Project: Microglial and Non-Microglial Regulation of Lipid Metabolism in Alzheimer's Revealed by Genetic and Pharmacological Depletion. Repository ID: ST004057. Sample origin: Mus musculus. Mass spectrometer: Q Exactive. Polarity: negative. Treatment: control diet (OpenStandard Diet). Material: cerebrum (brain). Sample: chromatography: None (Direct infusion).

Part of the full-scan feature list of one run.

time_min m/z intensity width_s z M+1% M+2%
1.40 577.439 1.4e4 8 - - -
1.40 958.789 1.3e4 18 - - -
1.40 880.607 1.2e4 10 - - -
1.41 740.424 2.5e4 8 - - -
1.42 715.266 2.0e4 10 - - -
1.42 781.531 1.8e4 28 - - -
1.42 908.637 1.6e4 10 - - -
1.42 846.636 1.5e4 13 - - -
1.42 902.635 1.5e4 18 - - -
1.42 784.985 1.5e4 18 - - -
1.42 779.575 1.3e4 8 - - -
1.42 866.543 1.3e4 6 - - -
1.45 861.590 1.8e4 23 - - -
1.45 669.344 1.6e4 26 - - -
1.45 713.491 1.5e4 8 2 86 -
1.45 831.535 1.4e4 73 - - -
1.45 941.918 1.4e4 5 - - -
1.45 776.434 1.3e4 21 - - -
1.45 797.545 3.8e4 3 - - -
1.45 722.512 3.6e4 6 1 49 -
1.45 823.578 3.5e4 3 - - -
1.45 817.532 3.2e4 7 - - -
1.45 802.513 3.2e4 7 - - -
1.45 776.556 2.9e4 4 - - -
1.45 824.571 2.2e4 7 - - -
1.45 780.527 2.2e4 4 - - -
1.45 680.361 2.0e4 17 - - -
1.45 766.513 2.0e4 12 - - -
1.45 844.529 1.5e4 11 - - -
1.45 847.641 1.4e4 14 - - -
1.45 864.647 1.4e4 6 - - -
1.45 604.252 1.3e4 9 - - -
1.45 784.503 1.3e4 14 - - -
1.45 792.526 1.3e4 4 - - -
1.45 661.544 1.3e4 8 - - -
1.46 729.560 1.5e4 16 - - -
1.46 844.604 1.4e4 107 - - -
1.46 743.539 1.3e4 16 - - -
1.47 868.560 2.4e4 7 - - -
1.47 640.290 1.7e4 23 - - -
1.47 683.467 1.6e4 30 - - -
1.48 597.426 1.3e4 17 - - -
1.51 691.942 2.0e4 83 - - -
1.51 590.949 1.4e4 71 - - -
1.52 851.524 1.5e4 12 - - -
1.52 865.561 3.4e4 2 - - -
1.52 842.544 2.0e4 4 - - -
1.52 658.442 1.8e4 13 - - -
1.52 610.449 1.7e4 36 - - -
1.52 813.545 1.6e4 14 - - -
1.52 627.452 1.6e4 12 - - -
1.52 659.446 1.5e4 8 - - -
1.52 629.489 1.4e4 18 - - -
1.52 639.319 1.3e4 8 - - -
1.52 893.534 1.3e4 16 - - -
1.52 854.495 1.3e4 12 - - -
1.52 598.494 1.3e4 10 - - -
1.52 708.935 1.3e4 10 - - -
1.52 893.441 1.3e4 3 - - -
1.53 593.448 1.9e4 25 - - -
1.53 632.327 1.5e4 8 - - -
1.53 814.594 1.5e4 10 - - -
1.53 813.581 1.3e4 52 - - -
1.53 594.960 1.3e4 7 - - -
1.53 634.946 1.3e4 4 - - -
1.54 901.541 1.9e4 12 - - -
1.55 850.521 2.7e4 12 - - -
1.55 834.559 2.7e4 20 - - -
1.55 617.945 1.7e4 46 - - -
1.55 759.534 1.6e4 95 - - -
1.55 647.347 1.4e4 8 - - -
1.55 917.536 1.3e4 8 - - -
1.56 812.536 3.2e4 40 - - -
1.56 941.918 1.9e4 11 - - -
1.56 724.497 1.5e4 4 - - -
1.60 560.452 1.3e4 15 - - -
1.60 784.985 1.2e4 8 - - -
1.61 567.948 1.5e4 8 - - -
1.62 724.941 1.3e4 3 - - -
1.62 604.253 1.3e4 4 - - -
1.65 723.977 1.9e4 3 - - -
1.65 741.939 1.6e4 27 - - -
1.65 927.934 1.2e4 7 - - -
1.66 911.556 1.7e4 26 - - -
1.66 804.536 1.5e4 12 - - -
1.66 770.503 1.5e4 44 - - -
1.66 908.941 1.3e4 12 - - -
1.67 790.550 4.6e4 48 - - -
1.67 600.255 2.5e4 5 - - -
1.67 558.953 2.3e4 30 - - -
1.67 584.949 1.8e4 8 - - -
1.67 757.382 1.6e4 47 - - -
1.67 918.944 1.5e4 9 - - -
1.67 624.951 1.4e4 6 3 92 -
1.67 857.465 1.3e4 9 - - -
1.67 629.372 1.3e4 12 - - -
1.69 714.370 2.9e4 3 - - -
1.69 580.279 2.2e4 70 - - -
1.69 893.534 1.5e4 9 - - -
1.69 602.507 1.5e4 5 - - -
1.69 842.544 1.4e4 3 - - -
1.69 723.475 1.4e4 10 - - -
1.69 627.451 1.4e4 5 - - -
1.69 880.607 1.3e4 6 - - -
1.69 893.617 1.3e4 12 - - -
1.69 774.496 1.2e4 4 - - -
1.70 765.565 3.5e4 4 1 56 -
1.70 866.543 1.5e4 4 - - -
1.70 661.544 1.4e4 11 - - -
1.70 784.503 1.4e4 18 - - -
1.70 681.354 1.4e4 35 - - -
1.70 640.290 1.4e4 10 - - -
1.70 713.370 1.3e4 41 - - -
1.70 844.530 1.3e4 17 - - -
1.70 953.615 1.3e4 4 - - -
1.71 749.478 1.9e4 4 - - -
1.73 804.536 1.4e4 6 - - -
1.79 600.255 1.9e4 19 - - -
1.79 658.379 1.6e4 4 - - -
1.80 837.579 1.3e4 31 - - -
1.81 607.359 1.8e4 31 - - -
1.81 781.531 1.4e4 14 - - -
1.83 798.533 1.6e4 35 - - -
1.83 601.513 1.4e4 35 - - -
1.83 723.515 1.4e4 6 - - -
1.83 723.977 1.3e4 6 - - -
1.83 738.958 1.3e4 8 - - -
1.84 773.992 2.3e4 9 - - -
1.84 842.544 2.0e4 4 - - -
1.84 749.478 1.9e4 4 - - -
1.84 603.270 1.8e4 7 - - -
1.84 846.636 1.7e4 12 1 76 -
1.84 836.615 1.6e4 5 - - -
1.84 824.572 1.5e4 15 - - -
1.84 794.566 1.5e4 24 - - -
1.84 625.292 1.4e4 34 - - -
1.84 895.333 1.4e4 17 - - -
1.84 706.456 1.4e4 9 - - -
1.84 629.489 1.4e4 23 - - -
1.84 598.494 1.4e4 11 - - -
1.84 683.467 1.3e4 8 - - -
1.84 794.507 1.3e4 8 - - -
1.85 610.449 1.5e4 8 - - -
1.85 891.924 1.4e4 12 - - -
1.85 971.764 1.4e4 5 - - -
1.85 658.442 1.3e4 17 2 111 -
1.85 909.587 1.3e4 13 - - -
1.86 841.930 1.3e4 14 - - -
1.87 901.541 2.7e4 46 - - -
1.88 856.927 1.3e4 37 - - -
1.89 725.433 1.3e4 6 - - -
1.90 625.318 1.6e4 34 - - -
1.91 902.635 1.2e4 17 - - -
1.92 862.554 1.3e4 12 - - -
1.93 693.443 1.5e4 21 - - -
1.93 593.448 1.3e4 8 - - -
1.93 725.993 1.3e4 16 - - -
1.95 812.536 3.7e4 18 - - -
1.97 680.361 1.6e4 8 - - -
1.98 850.521 3.0e4 51 - - -
1.99 725.257 1.5e4 8 - - -
1.99 706.456 1.4e4 8 - - -
1.99 743.439 1.3e4 11 - - -
1.99 683.468 1.3e4 9 - - -
2.00 580.961 1.4e4 22 - - -
2.01 759.977 1.3e4 3 - - -
2.03 780.528 2.0e4 14 - - -
2.03 871.947 1.3e4 9 - - -
2.04 749.530 3.1e4 17 - - -
2.04 723.977 1.6e4 10 - - -
2.04 902.545 1.4e4 34 - - -
2.04 784.985 1.4e4 40 - - -
2.04 791.936 1.4e4 16 - - -
2.05 893.534 1.4e4 28 - - -
2.07 740.424 3.7e4 55 - - -
2.07 834.561 1.6e4 10 - - -
2.07 826.548 1.7e4 29 - - -
2.07 781.532 1.5e4 13 - - -
2.07 926.424 1.5e4 5 - - -
2.11 658.947 1.5e4 9 - - -
2.11 590.949 1.4e4 36 - - -
2.12 920.920 1.4e4 12 - - -
2.14 908.941 1.5e4 9 - - -
2.17 593.448 1.5e4 5 - - -
2.20 560.452 1.4e4 42 - - -
2.21 824.572 1.7e4 17 - - -
2.21 683.468 1.5e4 10 - - -
2.21 725.992 1.5e4 9 - - -
2.21 733.233 1.4e4 13 - - -
2.21 791.936 1.4e4 8 - - -
2.21 659.535 1.3e4 24 - - -
2.21 839.504 1.3e4 6 - - -
2.21 877.624 1.2e4 5 - - -
2.22 991.913 1.7e4 69 - - -
2.22 597.426 1.4e4 6 - - -
2.22 847.641 1.3e4 20 - - -
2.23 724.264 2.5e4 5 - - -
2.23 780.528 2.3e4 4 - - -
2.23 604.252 1.8e4 36 - - -
2.23 580.278 1.7e4 8 - - -
